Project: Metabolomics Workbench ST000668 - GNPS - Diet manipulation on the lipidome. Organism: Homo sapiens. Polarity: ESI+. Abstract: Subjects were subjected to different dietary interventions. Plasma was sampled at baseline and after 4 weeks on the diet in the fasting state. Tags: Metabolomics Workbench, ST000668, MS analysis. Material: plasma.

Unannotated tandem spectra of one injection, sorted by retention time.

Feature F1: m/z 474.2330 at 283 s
147.0197	100
147.1156	51
148.0239	22
148.1188	44
165.0294	130
166.0336	35
210.9916	24
229.0004	37
305.0328	29
361.0932	39
362.0974	88
362.1935	34
417.1562	200
418.1600	999

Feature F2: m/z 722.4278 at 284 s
102.1280	151
417.1565	11
418.1603	51
474.2223	28
509.1825	22
565.2442	17
621.3070	324
722.4261	999

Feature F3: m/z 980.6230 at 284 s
621.3067	94
643.2896	999
722.4257	280
980.6214	369

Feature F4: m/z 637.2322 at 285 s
215.1422	70
223.0508	422
241.0608	82
271.2046	130
279.1131	303
297.1231	70
335.1755	84
377.0882	40
397.0578	143
433.1509	160
453.1200	495
509.1823	884
565.2429	263
621.3066	999

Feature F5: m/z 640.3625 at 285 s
223.0511	43
279.1136	43
335.1755	31
453.1208	72
454.1247	31
455.1274	41
509.1820	150
510.1873	118
511.1902	216
566.2496	56
567.2526	228
621.3072	79
622.3122	67
623.3129	999

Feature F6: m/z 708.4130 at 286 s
88.1133	153
643.2889	139
659.2623	69
706.1425	7
708.4113	999

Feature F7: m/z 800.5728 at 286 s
184.0722	108
643.2897	29
708.4106	999
782.5629	304
800.5742	233

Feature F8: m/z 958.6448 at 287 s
184.0720	28
509.1821	68
565.2442	84
621.3076	999
708.4108	202
782.5627	198
800.5722	132
958.6403	478

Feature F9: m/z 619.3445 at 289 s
223.0501	171
241.0594	39
279.1136	37
397.0593	47
453.1202	185
509.1818	999
569.2424	139

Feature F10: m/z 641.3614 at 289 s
455.1256	21
509.1813	41
511.1869	81
512.1903	114
567.2501	36
568.2527	114
623.3100	49
624.3160	999

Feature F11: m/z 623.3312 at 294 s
223.0508	126
224.0539	113
272.2083	88
279.1128	97
280.1167	124
336.1787	125
337.1818	109
454.1233	173
455.1262	223
509.1826	76
510.1858	505
511.1882	999
566.2487	193
567.2507	792

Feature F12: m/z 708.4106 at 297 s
88.1134	141
679.3615	235
706.1458	8
708.4127	999

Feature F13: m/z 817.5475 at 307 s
163.1107	63
179.1055	65
219.1731	223
284.2929	77
354.3716	999
364.1851	34
470.2253	77
526.2888	72
576.2668	53
632.3315	123
688.3922	328
744.4548	145
800.5147	97
817.5427	760

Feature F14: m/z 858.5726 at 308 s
59.0626	47
179.1064	23
219.1735	86
354.3710	129
364.1851	25
470.2261	55
526.2886	53
576.2662	49
632.3316	110
688.3941	267
744.4536	118
800.5150	80
817.5428	612
858.5708	999

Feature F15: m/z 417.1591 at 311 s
147.1276	20
149.0226	999
167.0336	164
191.0731	48
209.0790	112
279.1575	124
301.1396	94
391.2834	283
413.2636	931
417.1625	80

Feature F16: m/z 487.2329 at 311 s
149.0225	369
165.0338	49
167.0335	135
191.0717	114
209.0821	78
279.1566	158
361.1050	34
391.2853	556
413.2639	999
417.1584	247
436.3397	280
436.3638	75
478.3770	59
478.3999	54

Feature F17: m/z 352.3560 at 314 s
149.0236	373
173.0522	50
177.0026	68
177.0412	242
195.0191	262
195.0507	157
195.0639	53
219.0552	351
219.0902	113
237.0275	176
237.0647	225
279.0923	450
279.1086	74
352.3556	999

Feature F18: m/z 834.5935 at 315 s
174.1472	63
184.0719	387
236.2350	82
325.3104	91
352.3576	156
458.4183	839
492.4761	291
493.3464	296
516.4250	88
639.4593	94
698.5208	468
758.5645	999
816.5814	315
834.5861	532

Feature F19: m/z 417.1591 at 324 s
149.0226	208
167.0321	49
191.0693	43
209.0813	57
279.1602	78
301.1397	57
391.2810	214
413.2657	999
417.1581	76

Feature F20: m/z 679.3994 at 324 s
59.0627	89
149.0232	13
184.0727	523
185.0765	87
186.0777	13
209.0814	13
279.1575	20
301.1407	22
340.3562	94
391.2832	78
413.2655	378
417.1584	59
621.3484	44
679.3929	999

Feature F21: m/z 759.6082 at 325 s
184.0725	537
185.0762	41
340.3559	49
413.2650	69
621.3455	41
679.3939	676
679.5063	999
701.5568	755

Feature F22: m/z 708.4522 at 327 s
184.0728	494
340.3545	42
366.3712	74
608.4590	49
621.3394	251
653.4376	291
670.4630	122
678.5021	999

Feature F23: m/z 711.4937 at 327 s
59.0630	97
184.0725	273
340.3590	48
366.3739	71
608.4633	46
621.3441	252
653.4374	267
670.4642	90
678.5010	999
678.5571	116
708.4116	37
708.4442	72
708.5667	92
711.4918	786

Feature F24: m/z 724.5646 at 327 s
184.0723	32
540.4715	112
541.4765	600
621.3420	115
652.4594	29
653.4367	136
664.4641	108
665.4678	999
670.4637	59
678.5033	437
708.4394	41
708.5648	62
711.4915	472
722.2242	31

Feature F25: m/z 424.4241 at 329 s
59.0622	312
351.2368	32
352.3563	999
371.2244	22
388.3514	179
388.3719	54
411.3315	32
411.4333	73
424.4243	28

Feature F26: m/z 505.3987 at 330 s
59.0624	505
149.0228	469
165.0898	179
167.0354	72
191.0714	50
289.1787	73
352.3552	999
388.3527	245
411.4306	46
424.4238	63
429.3741	296
447.3439	618
447.4030	43
505.3920	173

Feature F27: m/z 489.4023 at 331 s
59.0620	44
149.0231	373
165.0910	128
167.0313	52
177.0864	25
205.1228	39
233.1516	30
279.1594	69
391.2834	163
403.3506	35
429.3723	999
431.3615	40
431.3800	62
436.3364	218

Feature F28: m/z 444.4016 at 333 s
57.0742	146
71.0875	54
139.1125	827
203.1241	999
315.2543	344
427.3781	667

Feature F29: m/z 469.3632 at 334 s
139.1119	371
149.0985	23
203.1258	649
315.2553	136
427.3759	358
469.3600	999

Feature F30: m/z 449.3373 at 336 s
59.0628	999
135.0916	31
139.0772	25
165.0914	27
189.0103	65
203.1245	26
204.1303	23
301.1385	55
413.2642	588
413.3002	65
428.3749	93
445.3673	159
449.3324	62

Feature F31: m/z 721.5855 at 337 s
184.0728	145
528.4720	258
652.4631	372
678.5015	36
678.5521	28
704.5173	235
711.5374	999
721.5804	276

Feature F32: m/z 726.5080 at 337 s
184.0727	285
528.4715	214
652.4619	364
678.5030	36
678.5665	23
704.5177	202
711.5366	999
721.5804	509
726.5004	99

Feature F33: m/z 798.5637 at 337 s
149.0223	28
184.0731	277
391.2840	125
528.4721	200
543.4370	25
652.4637	341
678.5071	37
704.5178	220
711.5360	999
721.5809	497
726.4996	170
726.5679	27
798.5605	742

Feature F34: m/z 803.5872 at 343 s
184.0731	49
219.1740	999
220.1774	760
221.1801	161
730.5336	109
786.5270	286

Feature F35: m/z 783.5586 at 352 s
184.0729	654
756.5512	999
783.5621	204

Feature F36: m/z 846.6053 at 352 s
184.0724	227
756.5508	153
783.5601	63
804.5519	999
846.5988	105

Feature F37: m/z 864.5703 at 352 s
184.0723	90
264.2677	43
265.2713	35
520.5070	46
521.5107	71
522.5139	105
540.5238	23
604.5352	28
756.5497	164
783.5589	70
804.5504	999
806.5639	86
846.6065	466

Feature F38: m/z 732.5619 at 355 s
184.0719	370
185.0748	28
730.5327	999

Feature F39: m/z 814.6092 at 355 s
184.0717	176
573.4819	25
595.4636	101
719.4568	116
730.5310	205
732.5388	266
756.5488	706
778.5312	999
814.5995	171

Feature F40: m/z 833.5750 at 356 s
184.0719	203
595.4680	54
631.4630	31
719.4566	71
730.5333	124
732.5388	155
755.4594	38
756.5490	999
778.5278	543
780.5510	26
814.5352	127
814.5959	230
830.5598	22
833.5731	233

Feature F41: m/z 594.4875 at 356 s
155.1419	29
327.2513	542
355.2834	999
516.4238	374
594.4860	135

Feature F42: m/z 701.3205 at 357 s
184.0724	136
327.2532	559
355.2824	999
516.4232	382
594.4842	253

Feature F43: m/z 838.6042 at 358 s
184.0724	200
780.5502	999
806.5626	55
830.5659	641
838.6014	201

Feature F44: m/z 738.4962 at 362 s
184.0725	598
597.4838	122
729.5866	999
738.5069	148

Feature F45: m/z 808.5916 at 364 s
184.0730	999
185.0756	139
186.0766	47
782.5659	566

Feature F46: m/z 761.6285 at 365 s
124.9992	28
184.0728	999
685.5595	28
703.5702	739

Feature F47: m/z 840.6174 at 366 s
184.0720	189
703.5700	28
776.5748	511
782.5652	999
840.6118	287

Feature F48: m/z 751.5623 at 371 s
184.0720	83
568.5036	126
579.5323	59
599.4995	349
681.4790	29
692.4941	178
728.5187	82
728.5582	34
740.5480	999
751.5672	826

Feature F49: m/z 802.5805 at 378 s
124.9991	25
184.0727	999
699.5759	28
717.5859	601
782.5630	163
802.5887	384

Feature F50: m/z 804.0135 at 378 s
184.0722	742
185.0753	53
599.4961	33
621.4814	383
699.5770	23
717.5850	380
745.4725	350
758.5678	47
782.5648	999
783.5681	644
784.5712	264

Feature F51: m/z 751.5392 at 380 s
131.0869	150
159.1150	47
184.0700	424
185.0757	108
279.2676	140
359.2526	420
362.2507	71
364.2612	201
579.5316	642
581.4913	270
721.5520	50
722.5071	999
722.5424	371
722.5856	351

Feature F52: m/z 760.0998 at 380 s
124.9994	36
184.0727	999
185.0755	202
186.0773	39
758.5638	99

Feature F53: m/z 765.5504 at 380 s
184.0719	36
579.5306	123
580.5338	127
623.4998	801
624.5042	999
759.5662	50
760.5710	99

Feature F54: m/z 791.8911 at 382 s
184.0724	282
185.0751	49
186.0769	27
650.5178	47
758.5630	91
759.5643	67
782.5648	184
783.5673	203
784.5718	62
785.5756	999

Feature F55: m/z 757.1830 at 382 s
124.9984	56
184.0722	999
185.0757	70

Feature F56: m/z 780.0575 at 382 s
146.9799	20
184.0724	999
185.0744	94
575.4977	39
597.4831	131
721.4745	133
756.5517	92
757.5515	649
758.5644	846
759.5698	569
760.5717	262

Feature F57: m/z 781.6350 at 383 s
146.9797	35
184.0722	999
185.0761	37
575.5013	46
576.5014	38
597.4815	161
598.4850	169
721.4713	162
722.4778	211
756.5466	40
757.5524	234
758.5638	692
759.5684	503
760.5735	226

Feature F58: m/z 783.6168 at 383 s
124.9992	45
184.0723	999
184.9594	34
185.0750	300
781.0598	118
781.5532	39

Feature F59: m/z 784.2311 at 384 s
184.0728	999
185.0756	207
186.0769	59
782.0604	38

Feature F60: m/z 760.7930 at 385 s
124.9992	41
184.0723	999
185.0751	444
186.0768	231
756.5516	39
758.1376	98
